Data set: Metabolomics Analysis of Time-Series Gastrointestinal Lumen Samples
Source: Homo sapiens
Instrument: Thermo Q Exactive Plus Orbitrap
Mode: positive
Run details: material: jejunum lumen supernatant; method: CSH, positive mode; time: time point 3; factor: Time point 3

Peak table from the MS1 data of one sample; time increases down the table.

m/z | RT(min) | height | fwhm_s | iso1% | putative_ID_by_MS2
414.2711 | 4.74 | 1.4e6 | 32 | - |
141.0009 | 4.81 | 4.6e6 | 2 | - |
703.5776 | 4.82 | 6.9e6 | 4 | 42 |
725.5595 | 4.83 | 1.2e6 | 3 | 42 |
706.5408 | 4.90 | 1.2e7 | 4 | 43 | C38H76NO8P [M+H]+
376.3968 | 4.90 | 1.8e6 | 4 | 33 |
716.5696 | 4.90 | 1.3e6 | 3 | 44 |
738.5518 | 4.90 | 9.9e5 | 3 | 41 |
141.0009 | 4.93 | 4.8e6 | 18 | - |
149.0239 | 4.93 | 2.1e6 | 9 | 10 | C8H5O3+
369.3529 | 4.93 | 3.3e7 | 4 | 30 | C27H45+
729.5932 | 4.93 | 1.6e6 | 4 | 45 | C41H82N2O6P+
732.5565 | 4.97 | 1.6e6 | 4 | 48 |
532.4720 | 5.04 | 9.1e5 | 4 | 39 |
705.5933 | 5.06 | 9.0e5 | 4 | 43 | C39H82N2O6P+
758.5723 | 5.14 | 6.5e6 | 4 | 43 | C42H81NO8P+
141.0009 | 5.14 | 4.6e6 | 3 | 8 |
717.5932 | 5.15 | 9.7e7 | 4 | 45 | SM 35:1;O2, C40H81N2O6P [M+H]+
739.5750 | 5.15 | 2.3e7 | 5 | 45 | C40H81N2O6P [M+Na]+
807.5631 | 5.15 | 2.6e6 | 5 | 42 |
1456.1604 | 5.15 | 2.1e6 | 4 | 100 |
740.0766 | 5.15 | 1.9e6 | 4 | 17 |
179.3949 | 5.15 | 1.0e6 | 4 | - |
1097.8695 | 5.15 | 8.1e5 | 4 | 153 |
536.1674 | 5.17 | 2.5e6 | 4 | 47 |
141.0009 | 5.19 | 4.7e6 | 2 | - |
141.0009 | 5.22 | 4.8e6 | 5 | - |
149.0239 | 5.22 | 1.3e6 | 15 | - | C8H5O3+
226.9522 | 5.35 | 1.4e6 | 19 | - |
141.0009 | 5.37 | 5.0e6 | 5 | - |
413.2676 | 5.39 | 5.5e6 | 20 | 27 |
141.0009 | 5.52 | 5.2e6 | 20 | 7 |
579.5367 | 5.53 | 2.7e7 | 4 | 41 | C37H71O4+
768.5777 | 5.53 | 2.3e7 | 4 | 46 | PG 34:0, C40H79O10P [M+NH4]+
734.5719 | 5.53 | 2.1e7 | 4 | 46 |
773.5331 | 5.53 | 4.8e6 | 5 | 42 |
796.6093 | 5.53 | 2.6e6 | 3 | 49 |
731.6089 | 5.53 | 1.6e6 | 4 | - | C41H84N2O6P+
540.5370 | 5.53 | 1.3e6 | 6 | 34 | C34H70NO3+
795.5152 | 5.53 | 1.3e6 | 6 | 52 |
756.5540 | 5.53 | 1.1e6 | 5 | 45 |
838.6568 | 5.53 | 8.7e5 | 3 | 64 |
852.6725 | 5.53 | 8.0e5 | 4 | 55 |
751.5510 | 5.54 | 6.0e6 | 3 | 51 |
149.0239 | 5.54 | 1.9e6 | 30 | - | C8H5O3+
492.4420 | 5.57 | 2.0e6 | 4 | 36 | C31H58NO3+
1222.8509 | 5.57 | 9.9e5 | 3 | 68 |
760.5879 | 5.59 | 1.2e7 | 6 | 46 | C42H82NO8P [M+H]+
1194.8231 | 5.59 | 1.9e6 | 4 | 87 |
1199.7781 | 5.59 | 1.0e6 | 4 | 77 |
782.5696 | 5.61 | 9.9e5 | 6 | 56 |
214.0858 | 5.65 | 2.4e6 | 4 | - |
560.5033 | 5.71 | 4.2e6 | 4 | 34 |
538.5213 | 5.71 | 3.1e6 | 4 | 37 | Cer 34:1;O2, C34H67NO3 [M+H]+
520.5105 | 5.71 | 1.1e6 | 4 | 30 | Cer 34:1;O2, C34H67NO3 [M+H-H2O]+
141.0009 | 5.77 | 4.6e6 | 6 | - |
413.2676 | 5.79 | 5.5e6 | 26 | 27 |
226.9522 | 5.79 | 1.6e6 | 27 | - |
610.1866 | 5.80 | 1.4e6 | 4 | 57 |
141.0009 | 5.83 | 5.0e6 | 3 | - |
776.5771 | 5.86 | 8.5e5 | 4 | 47 |
214.0859 | 5.86 | 2.8e6 | 3 | - |
587.3401 | 5.86 | 2.1e6 | 4 | 48 |
762.5614 | 5.86 | 9.9e5 | 3 | 52 |
141.0009 | 5.88 | 4.9e6 | 4 | 7 |
537.3968 | 5.94 | 2.6e6 | 4 | 35 |
532.4413 | 5.94 | 1.2e6 | 4 | 33 |
560.4731 | 5.94 | 9.8e5 | 4 | 39 |
214.0810 | 5.99 | 1.3e6 | 27 | - |
701.4125 | 6.01 | 1.0e6 | 2 | 45 |
130.1595 | 6.02 | 7.5e6 | 171 | - | C8H20N+
141.0009 | 6.02 | 5.4e6 | 8 | - |
1347.8863 | 6.04 | 5.8e6 | 6 | 86 |
1236.9672 | 6.04 | 9.4e5 | 6 | 102 |
750.5610 | 6.05 | 1.1e8 | 4 | 53 |
764.5766 | 6.05 | 1.1e8 | 4 | 54 |
708.5140 | 6.05 | 6.2e7 | 6 | 49 |
1342.9315 | 6.05 | 1.8e7 | 4 | 92 |
736.5452 | 6.05 | 9.8e6 | 4 | 52 |
778.5925 | 6.05 | 7.2e6 | 4 | 53 |
1370.9628 | 6.05 | 6.0e6 | 4 | 101 |
1413.0106 | 6.05 | 1.9e6 | 4 | 84 |
694.4978 | 6.05 | 1.6e6 | 5 | 50 |
1326.9083 | 6.05 | 1.4e6 | 4 | 50 |
187.6367 | 6.05 | 1.1e6 | 4 | - |
191.1405 | 6.05 | 1.1e6 | 4 | 12 |
607.3935 | 6.05 | 1.0e6 | 4 | 62 |
706.4973 | 6.05 | 8.1e5 | 4 | - |
663.4562 | 6.05 | 2.3e8 | 4 | 46 |
680.4824 | 6.05 | 1.2e8 | 4 | 47 |
552.5369 | 6.05 | 9.6e6 | 4 | 34 | Cer 35:1;O2, C35H69NO3 [M+H]+
165.8609 | 6.05 | 2.3e6 | 4 | - |
165.8654 | 6.05 | 1.6e6 | 4 | 11 |
170.1174 | 6.05 | 1.2e6 | 4 | - |
166.1117 | 6.05 | 1.1e6 | 4 | - |
170.1220 | 6.05 | 8.1e5 | 4 | - |
534.5261 | 6.06 | 3.3e6 | 4 | 43 | Cer 35:1;O2, C35H69NO3 [M+H-H2O]+
327.0791 | 6.06 | 2.0e6 | 4 | 27 |
158.0276 | 6.07 | 1.7e7 | 129 | - |
1325.9039 | 6.07 | 1.3e6 | 4 | - |
